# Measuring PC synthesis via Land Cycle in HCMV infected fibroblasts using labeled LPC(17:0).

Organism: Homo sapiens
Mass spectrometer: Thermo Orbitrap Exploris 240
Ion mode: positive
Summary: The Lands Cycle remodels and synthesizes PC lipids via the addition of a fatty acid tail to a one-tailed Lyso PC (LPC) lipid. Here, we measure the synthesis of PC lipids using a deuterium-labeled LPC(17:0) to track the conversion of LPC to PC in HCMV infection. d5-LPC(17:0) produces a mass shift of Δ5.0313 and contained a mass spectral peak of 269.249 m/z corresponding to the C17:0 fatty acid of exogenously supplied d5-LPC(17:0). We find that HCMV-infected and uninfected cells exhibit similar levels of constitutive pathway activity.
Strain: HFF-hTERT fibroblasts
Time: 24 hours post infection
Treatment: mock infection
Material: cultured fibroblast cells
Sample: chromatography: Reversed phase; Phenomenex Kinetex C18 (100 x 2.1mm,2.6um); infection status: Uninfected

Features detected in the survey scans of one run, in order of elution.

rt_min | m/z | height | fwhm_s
4.89 | 599.3389 | 1.6e5 | 9
4.89 | 716.5511 | 1.4e5 | 7
4.89 | 622.3460 | 7.0e4 | 8
4.89 | 237.2212 | 6.4e4 | 10
4.89 | 536.3710 | 6.2e4 | 18
4.89 | 497.2789 | 6.0e4 | 17
4.89 | 735.3132 | 5.3e4 | 9
4.89 | 665.4990 | 5.0e4 | 8
4.91 | 532.3380 | 2.4e5 | 17
4.91 | 672.5251 | 2.2e5 | 6
4.91 | 512.2721 | 1.5e5 | 10
4.91 | 500.3944 | 1.3e5 | 20
4.91 | 686.5406 | 1.0e5 | 11
4.91 | 541.3829 | 9.2e4 | 7
4.91 | 600.4829 | 7.9e4 | 6
4.91 | 268.2633 | 6.3e4 | 6
4.91 | 627.4387 | 6.1e4 | 11
4.91 | 952.5764 | 6.0e4 | 10
4.92 | 605.3556 | 1.7e5 | 12
4.92 | 390.3133 | 1.0e5 | 9
4.92 | 660.4229 | 9.8e4 | 10
4.92 | 595.3271 | 6.2e4 | 12
4.92 | 219.2107 | 5.5e4 | 20
4.92 | 568.3629 | 5.3e4 | 16
4.92 | 673.3429 | 4.8e4 | 11
4.94 | 425.1740 | 4.8e4 | 4
4.95 | 518.3949 | 1.5e5 | 11
4.95 | 652.4451 | 1.1e5 | 9
4.96 | 628.4990 | 2.6e5 | 7
4.96 | 259.2419 | 2.5e5 | 8
4.96 | 427.3029 | 1.2e5 | 8
4.96 | 654.4334 | 7.4e4 | 11
4.96 | 484.3661 | 6.4e4 | 6
4.96 | 492.3237 | 5.9e4 | 10
4.98 | 305.2474 | 2.9e5 | 9
4.98 | 584.4729 | 2.3e5 | 7
4.98 | 287.2369 | 1.1e5 | 9
4.98 | 724.4755 | 8.7e4 | 11
4.98 | 271.2055 | 6.8e4 | 12
4.98 | 554.1756 | 6.1e4 | 7
4.99 | 642.5147 | 1.1e5 | 6
4.99 | 381.2973 | 1.0e5 | 7
4.99 | 482.3604 | 1.0e5 | 12
4.99 | 700.4576 | 8.2e4 | 7
4.99 | 678.4601 | 7.5e4 | 12
4.99 | 427.3894 | 6.2e4 | 8
5.00 | 674.4619 | 5.3e5 | 7
5.00 | 428.3733 | 1.3e5 | 10
5.00 | 279.2487 | 1.2e5 | 10
5.00 | 324.3259 | 9.6e4 | 7
5.00 | 758.5562 | 9.4e4 | 4
5.00 | 653.4545 | 7.4e4 | 10
5.00 | 541.4503 | 6.4e4 | 6
5.00 | 464.3133 | 5.8e4 | 13
5.02 | 554.3214 | 1.4e5 | 7
5.02 | 623.4520 | 9.0e4 | 4
5.02 | 371.1012 | 8.3e4 | 19
5.02 | 645.9671 | 5.9e4 | 5
5.02 | 480.3447 | 5.7e4 | 16
5.02 | 585.4764 | 5.1e4 | 17
5.03 | 511.5196 | 3.2e5 | 8
5.03 | 374.3628 | 1.3e5 | 9
5.03 | 659.2868 | 1.2e5 | 4
5.03 | 532.4480 | 1.2e5 | 12
5.03 | 574.3864 | 8.4e4 | 10
5.03 | 601.4392 | 7.6e4 | 7
5.03 | 674.4383 | 7.3e4 | 13
5.03 | 862.6444 | 7.0e4 | 5
5.03 | 533.3416 | 6.4e4 | 17
5.03 | 655.4700 | 5.7e4 | 12
5.05 | 278.2453 | 6.1e5 | 11
5.05 | 654.3315 | 6.0e5 | 6
5.05 | 677.4575 | 3.3e5 | 12
5.05 | 738.4251 | 2.9e5 | 6
5.05 | 540.4468 | 2.5e5 | 7
5.05 | 496.4206 | 1.1e5 | 12
5.05 | 475.2969 | 9.6e4 | 17
5.05 | 724.4094 | 6.7e4 | 4
5.05 | 391.3205 | 6.1e4 | 11
5.05 | 537.4030 | 5.8e4 | 12
5.05 | 700.5562 | 4.9e4 | 17
5.06 | 286.3013 | 1.2e5 | 8
5.06 | 579.4262 | 8.8e4 | 5
5.06 | 326.3052 | 7.9e4 | 9
5.06 | 576.3033 | 5.7e4 | 7
5.07 | 818.6189 | 9.7e4 | 6
5.07 | 273.2211 | 5.8e4 | 18
5.09 | 622.4074 | 2.0e5 | 11
5.09 | 354.3366 | 1.7e5 | 7
5.09 | 336.3260 | 1.4e5 | 7
5.09 | 539.5508 | 1.4e5 | 9
5.09 | 508.3760 | 1.4e5 | 9
5.09 | 774.5928 | 1.3e5 | 6
5.09 | 572.4881 | 1.3e5 | 12
5.09 | 376.3185 | 7.5e4 | 7
5.09 | 612.5194 | 6.2e4 | 9
5.09 | 501.3977 | 6.0e4 | 9
5.09 | 455.4570 | 5.9e4 | 6
5.09 | 616.5415 | 5.4e4 | 17
5.10 | 504.3059 | 2.1e5 | 7
5.10 | 730.5668 | 1.9e5 | 6
5.10 | 526.2879 | 1.1e5 | 7
5.10 | 452.3945 | 9.4e4 | 7
5.10 | 508.3396 | 6.3e4 | 9
5.11 | 482.3239 | 3.7e5 | 7
5.13 | 209.1172 | 2.4e5 | 42
5.13 | 397.2732 | 1.1e5 | 7
5.13 | 551.3707 | 9.8e4 | 12
5.13 | 341.2685 | 6.5e4 | 11
5.13 | 560.3343 | 6.2e4 | 7
5.14 | 664.4545 | 4.5e5 | 11
5.14 | 615.5384 | 3.6e5 | 10
5.14 | 257.2475 | 2.6e5 | 7
5.14 | 669.4858 | 2.6e5 | 9
5.14 | 373.3108 | 1.4e5 | 6
5.14 | 400.2481 | 1.0e5 | 7
5.14 | 454.3291 | 7.4e4 | 6
5.14 | 441.2800 | 7.3e4 | 7
5.14 | 505.3093 | 6.1e4 | 7
5.14 | 513.4149 | 5.9e4 | 12
5.14 | 393.2783 | 5.9e4 | 6
5.14 | 692.4491 | 5.4e4 | 7
5.14 | 395.2366 | 4.8e4 | 6
5.16 | 374.3072 | 4.4e5 | 7
5.16 | 379.2626 | 3.9e5 | 7
5.16 | 401.2445 | 3.0e5 | 7
5.16 | 686.5406 | 2.1e5 | 5
5.16 | 683.5426 | 1.9e5 | 5
5.16 | 423.2696 | 1.8e5 | 7
5.16 | 239.2369 | 1.6e5 | 7
5.16 | 369.2401 | 1.6e5 | 6
5.16 | 600.5195 | 1.5e5 | 11
5.16 | 546.3528 | 1.1e5 | 7
5.16 | 378.2662 | 8.4e4 | 7
5.16 | 399.3662 | 8.3e4 | 12
5.16 | 415.2366 | 8.1e4 | 7
5.16 | 418.3141 | 6.6e4 | 6
5.16 | 398.3345 | 5.7e4 | 13
5.16 | 656.5301 | 5.5e4 | 18
5.16 | 432.4046 | 5.5e4 | 6
5.16 | 285.2212 | 5.3e4 | 7
5.16 | 467.2764 | 4.9e4 | 5
5.17 | 529.4023 | 2.5e5 | 8
5.17 | 357.2806 | 1.6e5 | 7
5.17 | 421.3095 | 8.0e4 | 7
5.17 | 458.4011 | 8.0e4 | 6
5.17 | 612.5040 | 7.1e4 | 8
5.17 | 422.2732 | 7.1e4 | 7
5.17 | 388.3229 | 6.2e4 | 5
5.18 | 642.5147 | 2.4e5 | 6
5.18 | 304.2609 | 1.7e5 | 8
5.20 | 265.2525 | 1.2e5 | 8
5.21 | 680.4492 | 1.6e5 | 7
5.21 | 496.3760 | 9.2e4 | 9
5.22 | 598.4886 | 2.6e5 | 5
5.22 | 702.4698 | 7.4e4 | 9
5.22 | 560.4156 | 5.1e4 | 3
5.24 | 769.5461 | 4.8e4 | 3
5.25 | 286.3014 | 1.4e5 | 8
5.25 | 343.1691 | 6.8e4 | 10
5.25 | 314.3053 | 6.1e4 | 8
5.26 | 704.4856 | 2.3e5 | 12
5.26 | 554.4625 | 2.2e5 | 5
5.26 | 374.2901 | 1.8e5 | 6
5.26 | 550.3866 | 1.4e5 | 10
5.26 | 379.2819 | 5.9e4 | 11
5.26 | 688.4543 | 5.6e4 | 11
5.26 | 693.4860 | 5.5e4 | 9
5.26 | 708.4809 | 5.4e4 | 12
5.28 | 270.2790 | 1.8e5 | 10
5.28 | 725.5205 | 6.4e4 | 4
5.28 | 747.5333 | 5.7e4 | 3
5.29 | 706.4649 | 1.2e5 | 9
5.29 | 703.5378 | 5.0e4 | 13
5.31 | 391.3419 | 2.1e5 | 7
5.31 | 510.4364 | 1.3e5 | 6
5.31 | 703.5073 | 8.5e4 | 4
5.31 | 408.3683 | 5.4e4 | 8
5.32 | 413.3237 | 5.1e5 | 7
5.33 | 696.4805 | 1.7e5 | 7
5.33 | 681.4941 | 9.9e4 | 6
5.35 | 678.4699 | 2.6e5 | 11
5.35 | 659.4812 | 1.6e5 | 4
5.36 | 570.3998 | 2.4e5 | 5
5.36 | 575.3552 | 1.2e5 | 5
5.36 | 466.4102 | 9.2e4 | 6
5.36 | 622.5150 | 8.9e4 | 22
5.36 | 654.4936 | 8.6e4 | 5
5.36 | 439.3205 | 8.4e4 | 7
5.36 | 283.2631 | 6.4e4 | 23
5.37 | 487.4469 | 2.7e5 | 5
5.37 | 628.1945 | 2.1e5 | 5
5.37 | 637.4681 | 1.9e5 | 4
5.37 | 606.4679 | 9.4e4 | 7
5.37 | 674.4835 | 7.3e4 | 3
5.37 | 466.3290 | 6.6e4 | 7
5.37 | 429.0886 | 6.4e4 | 14
5.37 | 378.3091 | 5.7e4 | 7
5.39 | 615.4549 | 1.8e5 | 4
5.39 | 690.4699 | 9.6e4 | 11
5.39 | 408.3084 | 7.5e4 | 5
5.39 | 538.3866 | 7.3e4 | 8
5.40 | 543.4181 | 2.9e5 | 9
5.40 | 367.2818 | 1.8e5 | 5
5.40 | 327.2892 | 1.4e5 | 6
5.40 | 459.2658 | 7.1e4 | 3
5.40 | 345.2999 | 6.2e4 | 6
5.40 | 473.4313 | 5.0e4 | 5
5.42 | 286.3014 | 1.7e5 | 12
5.42 | 593.4419 | 1.5e5 | 5
5.42 | 419.2369 | 1.5e5 | 6
5.42 | 439.3392 | 1.4e5 | 6
5.42 | 694.4649 | 7.2e4 | 9
5.42 | 699.4960 | 5.0e4 | 7
5.43 | 722.4959 | 1.8e5 | 7
5.44 | 571.4288 | 1.2e5 | 5
5.44 | 450.3789 | 9.7e4 | 6
5.44 | 417.3575 | 5.1e4 | 6
5.46 | 415.3418 | 2.8e5 | 5
5.46 | 635.4886 | 8.4e4 | 4
5.46 | 481.3307 | 6.3e4 | 5
5.46 | 433.3523 | 5.5e4 | 4
5.46 | 534.4728 | 5.0e4 | 4
5.47 | 398.3628 | 2.8e5 | 44
5.47 | 549.4159 | 1.1e5 | 4
5.47 | 742.5667 | 6.5e4 | 2
5.47 | 296.2946 | 6.1e4 | 5
5.47 | 788.5501 | 5.6e4 | 4
5.47 | 363.2524 | 5.5e4 | 13
5.48 | 337.2711 | 1.0e5 | 7
5.48 | 380.3523 | 6.9e4 | 30
5.50 | 650.4388 | 2.5e5 | 7
5.50 | 487.4468 | 2.1e5 | 5
5.50 | 317.3049 | 1.8e5 | 5
5.50 | 664.5098 | 9.4e4 | 5
5.50 | 527.4027 | 9.1e4 | 4
5.51 | 397.2922 | 1.5e5 | 7
5.51 | 698.5406 | 5.4e4 | 3
5.51 | 309.2789 | 5.0e4 | 6
5.53 | 476.4309 | 7.3e4 | 5
5.53 | 992.7441 | 5.8e4 | 4
5.53 | 417.3363 | 5.0e4 | 8
5.54 | 567.5820 | 2.1e5 | 5
5.54 | 662.4997 | 1.0e5 | 9
5.54 | 530.4205 | 9.3e4 | 12
5.54 | 505.3896 | 7.1e4 | 5
5.55 | 258.2702 | 8.1e4 | 26
5.55 | 654.5146 | 6.4e4 | 4
5.55 | 568.3631 | 5.1e4 | 34
5.57 | 693.5301 | 1.1e5 | 6
5.57 | 948.7176 | 5.5e4 | 3
5.58 | 676.4541 | 1.9e5 | 10
5.58 | 295.1943 | 1.7e5 | 6
5.58 | 355.2519 | 1.2e5 | 7
5.58 | 363.1818 | 1.1e5 | 4
5.58 | 710.4962 | 1.1e5 | 7
5.58 | 431.1692 | 1.1e5 | 9
5.58 | 709.5932 | 1.1e5 | 5
5.58 | 301.2113 | 6.6e4 | 6
5.58 | 699.2546 | 6.3e4 | 4
5.58 | 402.2082 | 6.1e4 | 12
5.58 | 499.1564 | 5.3e4 | 5
5.59 | 343.3205 | 3.7e5 | 6
5.59 | 336.3259 | 5.4e4 | 7
5.61 | 209.1172 | 2.9e5 | 30
5.61 | 428.2793 | 2.8e5 | 6
5.61 | 653.5022 | 1.8e5 | 4
5.61 | 719.5776 | 1.7e5 | 2
5.61 | 664.5846 | 1.6e5 | 9
5.61 | 721.4896 | 1.4e5 | 4
5.61 | 299.2942 | 1.3e5 | 5
5.61 | 528.4791 | 1.2e5 | 4
5.61 | 492.4254 | 1.2e5 | 13
5.61 | 723.6101 | 1.1e5 | 3
5.61 | 537.1910 | 1.1e5 | 7
5.61 | 465.3159 | 1.0e5 | 5
5.61 | 461.3632 | 8.5e4 | 3
5.61 | 386.3436 | 8.4e4 | 4
5.61 | 313.2049 | 7.4e4 | 8
5.61 | 706.5013 | 7.2e4 | 7
5.61 | 311.2944 | 6.3e4 | 23
5.61 | 502.4465 | 5.9e4 | 8
5.61 | 422.2714 | 5.9e4 | 4
5.61 | 700.2522 | 5.4e4 | 12
5.61 | 628.5506 | 5.3e4 | 7
5.62 | 812.7131 | 6.1e5 | 3
5.62 | 767.6342 | 6.0e5 | 4
5.62 | 486.4322 | 5.8e5 | 6
5.62 | 746.5943 | 5.5e5 | 3
5.62 | 450.3043 | 5.2e5 | 5
5.62 | 769.5718 | 5.0e5 | 4
5.62 | 784.6818 | 5.0e5 | 3
5.62 | 444.3854 | 4.7e5 | 6
5.62 | 469.3113 | 4.6e5 | 5
5.62 | 714.6221 | 3.9e5 | 4
5.62 | 249.2576 | 3.6e5 | 5
5.62 | 769.6468 | 3.4e5 | 3
5.62 | 449.2849 | 3.2e5 | 6
5.62 | 446.3454 | 3.1e5 | 5
5.62 | 772.5904 | 3.0e5 | 4
5.62 | 421.3094 | 2.8e5 | 5
5.62 | 791.5967 | 2.7e5 | 4
5.62 | 798.7160 | 2.7e5 | 5
5.62 | 423.2678 | 2.5e5 | 5
5.62 | 424.3079 | 2.4e5 | 4
5.62 | 707.5977 | 2.4e5 | 3
5.62 | 783.6113 | 2.4e5 | 4
5.62 | 801.5751 | 2.3e5 | 3
5.62 | 809.6077 | 2.2e5 | 3
5.62 | 824.7124 | 2.2e5 | 3
5.62 | 327.3257 | 1.8e5 | 3
5.62 | 445.3490 | 1.7e5 | 6
5.62 | 768.5759 | 1.5e5 | 3
5.62 | 443.3890 | 1.5e5 | 4
5.62 | 783.6857 | 1.5e5 | 3
5.62 | 500.4478 | 1.4e5 | 4
5.62 | 727.6431 | 1.4e5 | 3
5.62 | 798.6978 | 1.4e5 | 3
5.62 | 485.4358 | 1.4e5 | 7
5.62 | 473.2826 | 1.3e5 | 7
5.62 | 722.5510 | 1.2e5 | 4
5.62 | 367.3359 | 1.2e5 | 7
5.62 | 790.6015 | 1.2e5 | 3
5.62 | 728.6379 | 1.1e5 | 3
5.62 | 427.2902 | 1.1e5 | 3
5.62 | 399.3275 | 1.0e5 | 6
5.62 | 384.3279 | 9.2e4 | 5
5.62 | 439.3199 | 9.0e4 | 4
5.62 | 860.6653 | 8.9e4 | 3
5.62 | 377.1957 | 7.9e4 | 8
5.62 | 558.4209 | 7.8e4 | 12
5.62 | 517.2720 | 7.2e4 | 5
5.62 | 299.0616 | 7.0e4 | 15
5.62 | 565.2503 | 6.5e4 | 7
5.62 | 546.4352 | 5.7e4 | 4
5.62 | 472.4165 | 5.4e4 | 5
5.62 | 724.5116 | 5.2e4 | 15
5.63 | 416.3540 | 4.6e5 | 6
5.63 | 443.2678 | 4.1e5 | 6
5.63 | 384.3155 | 3.3e5 | 5
5.63 | 449.3407 | 3.1e5 | 6
5.63 | 764.6048 | 3.1e5 | 4
5.63 | 310.3103 | 2.5e5 | 7
5.63 | 439.2560 | 2.5e5 | 4
5.63 | 468.3149 | 2.4e5 | 5
5.63 | 495.3077 | 2.2e5 | 6
5.63 | 852.7249 | 2.0e5 | 4
5.63 | 763.5645 | 1.7e5 | 3
5.63 | 466.2749 | 1.5e5 | 3
5.63 | 472.2857 | 1.4e5 | 4
5.63 | 808.6113 | 1.3e5 | 3
5.63 | 494.3112 | 1.3e5 | 6
5.63 | 834.2373 | 1.3e5 | 5
5.63 | 688.4986 | 1.2e5 | 4
5.63 | 642.6024 | 1.1e5 | 5
5.63 | 516.2931 | 1.1e5 | 5
5.63 | 445.2497 | 1.1e5 | 6
5.63 | 415.3577 | 1.0e5 | 4
5.63 | 504.4426 | 1.0e5 | 4
5.63 | 533.2372 | 9.4e4 | 7
5.63 | 642.3420 | 9.2e4 | 5
5.63 | 536.1651 | 9.1e4 | 29
5.63 | 279.0932 | 9.0e4 | 16
5.63 | 446.4203 | 8.8e4 | 4
5.63 | 511.3109 | 8.2e4 | 4
5.63 | 625.2362 | 7.8e4 | 12
5.63 | 493.3475 | 7.6e4 | 4
5.63 | 363.1566 | 7.5e4 | 16
5.63 | 428.3223 | 7.1e4 | 4
5.63 | 503.1075 | 7.1e4 | 5
5.63 | 568.1913 | 6.4e4 | 7
5.63 | 363.2529 | 6.2e4 | 13
5.63 | 420.3485 | 5.9e4 | 7
5.63 | 728.4853 | 5.6e4 | 11
5.65 | 517.2895 | 1.9e5 | 6
5.65 | 511.2551 | 1.6e5 | 5
5.65 | 483.3467 | 1.3e5 | 32
5.65 | 465.2498 | 1.2e5 | 6
5.65 | 693.6131 | 1.1e5 | 9
5.65 | 816.6397 | 1.1e5 | 4
5.65 | 455.3151 | 7.7e4 | 7
5.65 | 692.4854 | 5.9e4 | 11
5.65 | 251.0467 | 5.4e4 | 7
5.65 | 669.4854 | 4.8e4 | 7
5.66 | 677.5819 | 1.2e5 | 7
5.66 | 371.1013 | 8.2e4 | 3
5.66 | 484.3499 | 7.9e4 | 11
5.66 | 469.2195 | 7.2e4 | 11
5.66 | 282.2790 | 5.6e4 | 13
5.68 | 702.2128 | 4.8e5 | 4
5.69 | 368.4250 | 1.4e5 | 7
5.69 | 772.6131 | 9.3e4 | 6
5.69 | 808.6497 | 8.6e4 | 5
5.69 | 781.0943 | 5.3e4 | 3
5.70 | 307.2800 | 5.5e4 | 8
5.72 | 407.2767 | 2.0e5 | 4
5.72 | 385.2949 | 1.9e5 | 3
5.72 | 486.4152 | 1.6e5 | 4
5.72 | 342.3365 | 1.1e5 | 4
5.73 | 331.3206 | 3.7e5 | 5
